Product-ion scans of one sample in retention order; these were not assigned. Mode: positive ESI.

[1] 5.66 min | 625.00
```
84.9599,"100"
362.1869,"86"
479.1537,"85"
279.0943,"69"
201.0471,"62"
265.1075,"50"
207.0663,"43"
149.0234,"38"
363.1881,"30"
419.2618,"28"
97.9690,"27"
519.3521,"26"
208.1116,"25"
349.1998,"24"
469.1114,"22"
301.0764,"19"
560.3073,"19"
114.0916,"18"
```

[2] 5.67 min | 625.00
```
362.1871,"100"
84.9602,"87"
479.1532,"75"
279.0948,"61"
201.0467,"55"
265.1076,"45"
149.0238,"40"
207.0658,"36"
208.1129,"33"
469.1113,"33"
363.1874,"29"
560.3085,"28"
222.1282,"24"
312.1960,"24"
519.3519,"22"
419.2618,"21"
349.1989,"20"
237.0771,"19"
```

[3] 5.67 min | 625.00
```
362.1872,"100"
84.9598,"68"
479.1528,"62"
279.0946,"53"
201.0468,"50"
265.1087,"49"
469.1111,"43"
312.1964,"39"
560.3087,"38"
149.0237,"38"
207.0660,"36"
208.1127,"34"
363.1872,"28"
222.1286,"25"
237.0765,"23"
519.3514,"19"
560.8113,"19"
97.9697,"18"
```

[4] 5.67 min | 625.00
```
362.1875,"100"
84.9603,"64"
479.1541,"57"
469.1115,"52"
312.1964,"51"
560.3092,"51"
265.1074,"41"
201.0470,"40"
279.0946,"39"
208.1131,"38"
149.0244,"35"
207.0655,"30"
363.1890,"27"
237.0769,"26"
560.8117,"26"
222.1275,"24"
97.9696,"18"
419.2629,"16"
```

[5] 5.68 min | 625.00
```
362.1865,"100"
312.1964,"62"
479.1534,"58"
84.9602,"58"
469.1111,"54"
560.3087,"51"
279.0947,"42"
265.1072,"36"
201.0473,"35"
208.1136,"35"
149.0232,"32"
207.0658,"30"
363.1891,"29"
237.0765,"27"
560.8091,"26"
222.1282,"22"
519.3517,"17"
97.9689,"15"
```

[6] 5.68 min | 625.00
```
362.1870,"100"
469.1111,"57"
312.1957,"55"
84.9602,"51"
479.1531,"47"
149.0235,"34"
201.0470,"34"
279.0939,"34"
265.1079,"31"
560.3075,"31"
363.1895,"30"
207.0665,"29"
237.0763,"25"
208.1122,"24"
519.3517,"20"
560.8105,"17"
222.1283,"17"
97.9687,"14"
```

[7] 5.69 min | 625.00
```
362.1861,"100"
469.1109,"61"
84.9602,"52"
312.1965,"50"
479.1530,"40"
279.0943,"36"
201.0473,"33"
237.0765,"31"
149.0237,"30"
363.1881,"29"
265.1077,"26"
207.0658,"23"
560.3077,"22"
208.1128,"18"
519.3518,"18"
193.0504,"14"
97.9693,"14"
349.1983,"12"
```

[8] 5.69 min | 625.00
```
362.1862,"100"
469.1100,"73"
84.9601,"52"
279.0940,"37"
312.1964,"36"
237.0757,"34"
479.1529,"33"
201.0478,"32"
363.1888,"27"
149.0242,"26"
265.1074,"25"
207.0661,"23"
193.0503,"16"
519.3508,"15"
470.1155,"14"
97.9690,"13"
560.3099,"13"
208.1119,"12"
```

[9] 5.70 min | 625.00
```
362.1868,"100"
469.1109,"90"
237.0765,"47"
84.9601,"41"
279.0936,"34"
201.0471,"33"
479.1532,"26"
363.1888,"25"
312.1971,"23"
149.0234,"23"
265.1075,"21"
193.0502,"19"
470.1151,"19"
207.0660,"15"
519.3524,"14"
97.9686,"11"
318.1237,"10"
349.1965,"10"
```

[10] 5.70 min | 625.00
```
362.1866,"100"
469.1104,"90"
237.0760,"44"
84.9603,"38"
363.1891,"26"
201.0468,"26"
279.0930,"25"
479.1545,"23"
470.1143,"20"
193.0500,"20"
149.0238,"19"
265.1073,"16"
207.0657,"14"
519.3512,"11"
97.9690,"10"
318.1247,"10"
240.1760,"9"
349.1992,"9"
```

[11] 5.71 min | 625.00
```
362.1869,"100"
469.1109,"74"
237.0764,"35"
84.9599,"28"
363.1895,"26"
279.0936,"20"
201.0471,"19"
479.1541,"15"
470.1150,"15"
193.0500,"15"
149.0239,"14"
265.1082,"11"
318.1258,"11"
240.1756,"10"
207.0661,"10"
519.3521,"8"
97.9694,"8"
114.0919,"6"
```

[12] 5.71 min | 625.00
```
362.1877,"100"
84.9599,"62"
469.1122,"47"
237.0779,"23"
363.1902,"23"
279.0951,"16"
201.0481,"13"
97.9692,"12"
479.1543,"11"
318.1263,"10"
470.1174,"10"
193.0511,"9"
240.1756,"9"
265.1082,"9"
149.0246,"8"
91.0546,"8"
519.3544,"7"
207.0660,"7"
```

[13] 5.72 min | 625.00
```
362.1867,"100"
469.1111,"32"
363.1891,"26"
84.9601,"22"
237.0763,"15"
279.0937,"14"
201.0470,"13"
318.1246,"12"
479.1534,"10"
240.1754,"10"
207.0665,"8"
149.0235,"8"
265.1075,"7"
470.1151,"7"
519.3520,"7"
193.0497,"7"
97.9695,"6"
575.8919,"5"
```

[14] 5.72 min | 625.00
```
362.1868,"100"
363.1888,"25"
84.9601,"24"
469.1105,"21"
279.0942,"17"
201.0470,"16"
479.1547,"10"
240.1758,"10"
318.1252,"10"
237.0768,"10"
265.1081,"9"
149.0237,"8"
207.0664,"8"
97.9692,"7"
519.3491,"7"
276.1036,"6"
349.1980,"6"
575.8937,"6"
```

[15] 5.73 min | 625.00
```
362.1869,"100"
84.9599,"37"
279.0946,"26"
201.0472,"25"
363.1893,"24"
479.1557,"16"
469.1108,"14"
240.1756,"14"
149.0241,"13"
265.1085,"13"
207.0659,"12"
276.1023,"11"
519.3516,"10"
97.9691,"10"
318.1251,"9"
575.8915,"9"
463.2910,"8"
337.1791,"8"
```

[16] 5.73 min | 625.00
```
362.1870,"100"
84.9600,"57"
279.0949,"43"
201.0473,"40"
363.1883,"27"
479.1568,"24"
207.0671,"23"
149.0239,"23"
276.1033,"21"
265.1079,"20"
575.8943,"19"
420.2343,"17"
240.1756,"17"
97.9698,"15"
519.3509,"14"
337.1768,"13"
463.2910,"12"
576.3932,"11"
```

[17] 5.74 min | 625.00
```
84.9603,"100"
362.1866,"85"
279.0951,"65"
201.0473,"63"
149.0244,"46"
207.0657,"36"
575.8954,"35"
265.1079,"34"
479.1534,"33"
276.1024,"29"
420.2330,"27"
519.3524,"26"
97.9692,"26"
340.2271,"25"
363.1873,"24"
229.0484,"24"
582.3228,"24"
240.1753,"23"
```

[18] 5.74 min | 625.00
```
84.9601,"100"
279.0943,"72"
149.0235,"64"
201.0470,"64"
207.0660,"52"
362.1864,"47"
229.0483,"45"
340.2283,"41"
575.8934,"41"
265.1083,"38"
435.1276,"37"
519.3510,"31"
276.1026,"31"
337.1786,"29"
351.1592,"29"
582.3206,"28"
97.9689,"28"
479.1518,"26"
```

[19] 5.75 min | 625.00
```
84.9601,"100"
149.0237,"76"
279.0942,"71"
201.0474,"66"
207.0663,"62"
229.0474,"56"
435.1270,"55"
582.3230,"50"
340.2285,"49"
575.8932,"41"
265.1084,"35"
351.1587,"29"
519.3499,"29"
582.8237,"27"
576.3917,"27"
362.1873,"25"
240.1762,"24"
276.1041,"24"
```

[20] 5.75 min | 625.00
```
84.9601,"100"
149.0235,"79"
279.0945,"72"
229.0475,"71"
435.1258,"67"
201.0474,"63"
207.0654,"60"
582.3210,"60"
340.2282,"51"
575.8931,"36"
351.1578,"32"
582.8238,"31"
310.1805,"29"
337.1773,"29"
265.1081,"28"
576.3949,"27"
519.3504,"25"
97.9695,"24"
```

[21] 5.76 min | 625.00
```
229.0478,"100"
84.9601,"90"
435.1270,"89"
149.0236,"85"
207.0658,"67"
279.0938,"65"
310.1803,"64"
201.0469,"61"
582.3225,"47"
340.2278,"36"
575.8930,"33"
351.1568,"30"
618.4556,"26"
265.1069,"24"
463.2905,"24"
166.0513,"24"
337.1770,"23"
97.9694,"22"
```

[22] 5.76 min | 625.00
```
229.0479,"100"
435.1259,"87"
310.1805,"76"
149.0237,"63"
207.0658,"54"
84.9602,"52"
279.0941,"42"
201.0466,"40"
575.8934,"30"
337.1798,"23"
582.3218,"23"
351.1589,"18"
166.0515,"18"
340.2275,"18"
618.4537,"17"
436.1316,"17"
576.3948,"17"
97.9693,"16"
```

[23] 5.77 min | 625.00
```
84.9598,"100"
229.0488,"92"
435.1272,"81"
310.1811,"59"
207.0667,"48"
149.0238,"44"
279.0948,"26"
201.0476,"20"
97.9695,"19"
575.8939,"19"
436.1325,"17"
337.1787,"16"
576.3946,"14"
311.1875,"14"
91.0551,"13"
315.1800,"12"
138.0922,"12"
77.0398,"11"
```

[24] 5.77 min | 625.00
```
229.0481,"100"
435.1262,"91"
310.1805,"58"
207.0658,"46"
149.0236,"44"
84.9601,"36"
201.0470,"23"
279.0939,"22"
436.1297,"15"
575.8925,"15"
337.1776,"14"
171.0056,"13"
315.1790,"13"
576.3944,"11"
230.0516,"11"
311.1833,"10"
618.4550,"9"
330.2066,"9"
```

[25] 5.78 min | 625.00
```
229.0480,"100"
435.1263,"89"
207.0653,"47"
149.0233,"41"
310.1802,"32"
84.9602,"28"
279.0943,"21"
201.0471,"20"
436.1302,"18"
575.8925,"14"
337.1775,"12"
171.0047,"12"
315.1773,"10"
230.0508,"10"
576.3928,"9"
330.2069,"7"
593.1907,"7"
240.1756,"7"
```

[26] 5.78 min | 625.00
```
229.0481,"100"
435.1264,"88"
207.0656,"45"
149.0234,"36"
84.9597,"23"
436.1303,"17"
310.1808,"17"
279.0938,"16"
201.0467,"15"
171.0058,"12"
575.8928,"11"
230.0513,"10"
337.1773,"10"
315.1790,"10"
413.1213,"7"
97.9692,"7"
576.3926,"7"
240.1747,"5"
```

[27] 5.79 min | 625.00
```
229.0482,"100"
435.1263,"89"
207.0656,"43"
149.0237,"36"
84.9601,"20"
436.1299,"16"
201.0468,"15"
279.0939,"15"
171.0059,"13"
230.0512,"11"
315.1789,"10"
575.8942,"10"
310.1819,"9"
337.1775,"9"
576.3926,"6"
413.1230,"6"
97.9695,"6"
279.2070,"5"
```

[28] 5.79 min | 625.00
```
229.0480,"100"
435.1267,"85"
207.0654,"40"
149.0237,"34"
84.9603,"25"
436.1300,"17"
279.0938,"16"
201.0472,"15"
171.0057,"12"
230.0522,"12"
575.8926,"11"
315.1797,"11"
576.3940,"8"
337.1771,"7"
413.1207,"7"
279.2065,"6"
97.9695,"6"
349.1967,"5"
```

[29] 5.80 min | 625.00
```
229.0482,"100"
435.1269,"83"
207.0657,"44"
149.0239,"34"
84.9598,"28"
279.0943,"21"
201.0473,"18"
436.1305,"17"
575.8934,"15"
315.1792,"12"
230.0515,"11"
171.0056,"11"
576.3929,"9"
279.2049,"7"
337.1793,"7"
463.2889,"7"
114.0913,"7"
303.2078,"6"
```

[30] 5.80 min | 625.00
```
229.0481,"100"
435.1266,"81"
207.0653,"43"
84.9605,"41"
149.0235,"34"
201.0469,"27"
279.0938,"26"
575.8945,"20"
315.1794,"16"
436.1319,"15"
303.2074,"14"
221.1276,"11"
230.0515,"11"
576.3945,"11"
463.2890,"11"
171.0056,"10"
97.9695,"10"
447.2003,"10"
```

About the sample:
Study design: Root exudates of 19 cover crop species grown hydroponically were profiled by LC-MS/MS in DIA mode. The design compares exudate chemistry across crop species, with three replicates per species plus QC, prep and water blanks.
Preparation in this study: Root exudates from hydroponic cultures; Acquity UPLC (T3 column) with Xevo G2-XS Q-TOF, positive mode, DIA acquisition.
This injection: run type: pooled QC; method: UPLC T3 column, positive mode, Q-TOF DIA
Dataset: CoverCrop RootExudates LCMS/MS DIA
